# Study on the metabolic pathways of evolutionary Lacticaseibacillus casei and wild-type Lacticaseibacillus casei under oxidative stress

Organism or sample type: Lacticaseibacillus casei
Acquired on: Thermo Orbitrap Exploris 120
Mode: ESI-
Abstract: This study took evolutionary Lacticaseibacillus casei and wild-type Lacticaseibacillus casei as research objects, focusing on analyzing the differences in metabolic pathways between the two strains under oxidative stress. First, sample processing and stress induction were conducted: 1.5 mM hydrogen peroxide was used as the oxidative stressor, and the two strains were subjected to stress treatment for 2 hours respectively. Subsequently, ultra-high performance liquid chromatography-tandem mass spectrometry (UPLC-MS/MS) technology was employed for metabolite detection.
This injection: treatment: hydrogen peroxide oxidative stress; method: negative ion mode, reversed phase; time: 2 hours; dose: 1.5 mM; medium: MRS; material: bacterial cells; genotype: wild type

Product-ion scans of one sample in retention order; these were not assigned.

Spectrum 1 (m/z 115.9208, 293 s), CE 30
- 115.9207, 100
- 99.9258, 6
- 98.0245, 1
- 72.0453, 1

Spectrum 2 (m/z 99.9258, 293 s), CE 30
- 99.9258, 100
- 73.0295, 2
- 83.9310, 1

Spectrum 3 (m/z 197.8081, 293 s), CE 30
- 197.8080, 100
- 162.8392, 70
- 160.8422, 28

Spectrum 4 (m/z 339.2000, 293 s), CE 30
- 339.1998, 100
- 199.8513, 2
- 146.9385, 2
- 116.9288, 1
- 238.8356, 1
- 200.8502, 1

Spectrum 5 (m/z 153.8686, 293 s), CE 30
- 153.8687, 100
- 112.0404, 1

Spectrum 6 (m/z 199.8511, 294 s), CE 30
- 164.8363, 100
- 162.8393, 99
- 199.8511, 94
- 99.9260, 5
- 155.1443, 3

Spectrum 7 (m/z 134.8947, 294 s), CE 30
- 134.8946, 100
- 117.9181, 1

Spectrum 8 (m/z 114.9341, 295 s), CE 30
- 114.9341, 100
- 97.9313, 2
- 99.9258, 1

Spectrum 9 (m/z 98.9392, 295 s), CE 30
- 98.9392, 100
- 55.0190, 5
- 71.0139, 3
- 50.9174, 1

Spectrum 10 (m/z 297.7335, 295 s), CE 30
- 134.8947, 100
- 136.8916, 43
- 297.7371, 3
- 197.8568, 3

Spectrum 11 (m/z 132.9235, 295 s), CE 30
- 115.9207, 100
- 132.9234, 37
- 100.9337, 24

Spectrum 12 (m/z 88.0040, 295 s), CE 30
- 88.0043, 100
- 43.0189, 64
- 44.0143, 14

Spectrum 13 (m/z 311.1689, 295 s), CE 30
- 311.1689, 100
- 293.2123, 2
- 199.8511, 2
- 275.2016, 1

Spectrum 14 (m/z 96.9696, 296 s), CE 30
- 96.9698, 100
- 78.9590, 99

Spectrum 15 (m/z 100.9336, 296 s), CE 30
- 100.9336, 100
- 73.0295, 1

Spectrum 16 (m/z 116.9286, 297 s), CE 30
- 116.9286, 100
- 99.9259, 2
- 73.0295, 1

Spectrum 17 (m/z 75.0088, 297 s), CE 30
- 75.0088, 100
- 72.9932, 2
- 47.0138, 1

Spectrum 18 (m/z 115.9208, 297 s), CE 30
- 115.9207, 100
- 99.9258, 6

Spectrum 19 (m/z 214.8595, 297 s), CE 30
- 214.8594, 100
- 197.8567, 97
- 59.0138, 39
- 116.9286, 26
- 114.9342, 21
- 197.1193, 5
- 197.8802, 4

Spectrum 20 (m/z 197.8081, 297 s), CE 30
- 197.8080, 100
- 162.8392, 73
- 160.8422, 29

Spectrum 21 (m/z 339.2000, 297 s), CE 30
- 339.1999, 100
- 199.8516, 4
- 146.9389, 2
- 238.8345, 1
- 226.9495, 1
- 304.7531, 1
- 221.1182, 1

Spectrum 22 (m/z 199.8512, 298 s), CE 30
- 162.8392, 100
- 164.8362, 97
- 199.8510, 81
- 99.9256, 5

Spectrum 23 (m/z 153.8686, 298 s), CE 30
- 153.8687, 100
- 82.0295, 1
- 56.0845, 1
- 61.0179, 1

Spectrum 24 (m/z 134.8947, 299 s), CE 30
- 134.8947, 100
- 117.9177, 1

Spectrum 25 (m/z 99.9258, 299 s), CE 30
- 99.9258, 100
- 83.9311, 2
- 41.9986, 2
- 73.0298, 1
- 44.9343, 1

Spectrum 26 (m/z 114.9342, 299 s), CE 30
- 114.9341, 100
- 97.9314, 2
- 99.9258, 1

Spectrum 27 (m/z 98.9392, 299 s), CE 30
- 98.9392, 100
- 55.0189, 4
- 71.0138, 3

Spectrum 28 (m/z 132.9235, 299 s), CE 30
- 115.9207, 100
- 132.9234, 36
- 100.9336, 23

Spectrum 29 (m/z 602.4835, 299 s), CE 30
- 602.4823, 100
- 66.9436, 5
- 255.2323, 1
- 116.9285, 1
- 393.4264, 1

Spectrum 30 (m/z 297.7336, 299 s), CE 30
- 134.8947, 100
- 136.8918, 40

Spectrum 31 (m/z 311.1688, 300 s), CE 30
- 311.1693, 100
- 293.2124, 4
- 275.2012, 2
- 199.8510, 2
- 223.1701, 1

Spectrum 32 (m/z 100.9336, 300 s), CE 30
- 100.9336, 100
- 73.0294, 1

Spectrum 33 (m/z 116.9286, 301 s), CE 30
- 116.9286, 100
- 99.9258, 2
- 73.0295, 1

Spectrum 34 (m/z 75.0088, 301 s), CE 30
- 75.0088, 100
- 72.9932, 2
- 47.0138, 1

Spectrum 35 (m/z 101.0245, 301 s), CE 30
- 101.0246, 100
- 73.0295, 70

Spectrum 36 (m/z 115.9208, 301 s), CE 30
- 115.9207, 100
- 99.9258, 6
- 98.0245, 1

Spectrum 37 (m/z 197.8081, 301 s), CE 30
- 197.8081, 100
- 162.8392, 73
- 160.8422, 29

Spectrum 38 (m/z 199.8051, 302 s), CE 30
- 199.8050, 100
- 162.8392, 53
- 164.8362, 49
- 99.9257, 3

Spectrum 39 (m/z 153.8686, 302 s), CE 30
- 153.8687, 100
- 109.0294, 1
- 67.0582, 1

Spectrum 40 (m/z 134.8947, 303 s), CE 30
- 134.8947, 100
- 117.9178, 1

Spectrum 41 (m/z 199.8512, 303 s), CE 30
- 162.8392, 100
- 164.8362, 84
- 199.8509, 74
- 99.9258, 5

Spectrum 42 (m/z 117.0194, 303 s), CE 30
- 99.9258, 100

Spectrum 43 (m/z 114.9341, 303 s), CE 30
- 114.9341, 100
- 97.9314, 2
- 99.9258, 1

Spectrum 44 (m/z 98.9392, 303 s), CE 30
- 98.9391, 100
- 55.0189, 4
- 71.0139, 1
- 48.9469, 1

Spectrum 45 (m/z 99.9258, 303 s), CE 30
- 99.9258, 100
- 83.9309, 1
- 73.0297, 1

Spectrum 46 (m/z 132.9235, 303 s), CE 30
- 115.9208, 100
- 132.9234, 36
- 100.9336, 25

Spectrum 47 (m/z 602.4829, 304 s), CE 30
- 602.4824, 100
- 66.9436, 4
- 255.2328, 1
- 347.2281, 1
- 432.2340, 1
- 78.9595, 1
- 398.8122, 1
- 271.8906, 1

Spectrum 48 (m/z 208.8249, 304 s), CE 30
- 208.8249, 100
- 134.8948, 4
- 120.8901, 2

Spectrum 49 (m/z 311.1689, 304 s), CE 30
- 311.1693, 100
- 223.1705, 93
- 293.2123, 29
- 87.0452, 24
- 275.2018, 17
- 235.1705, 11
- 201.1136, 10
- 253.1814, 4
- 171.1028, 4

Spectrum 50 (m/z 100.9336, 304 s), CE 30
- 100.9336, 100
- 73.0296, 1

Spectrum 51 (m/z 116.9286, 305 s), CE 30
- 116.9286, 100
- 99.9258, 2
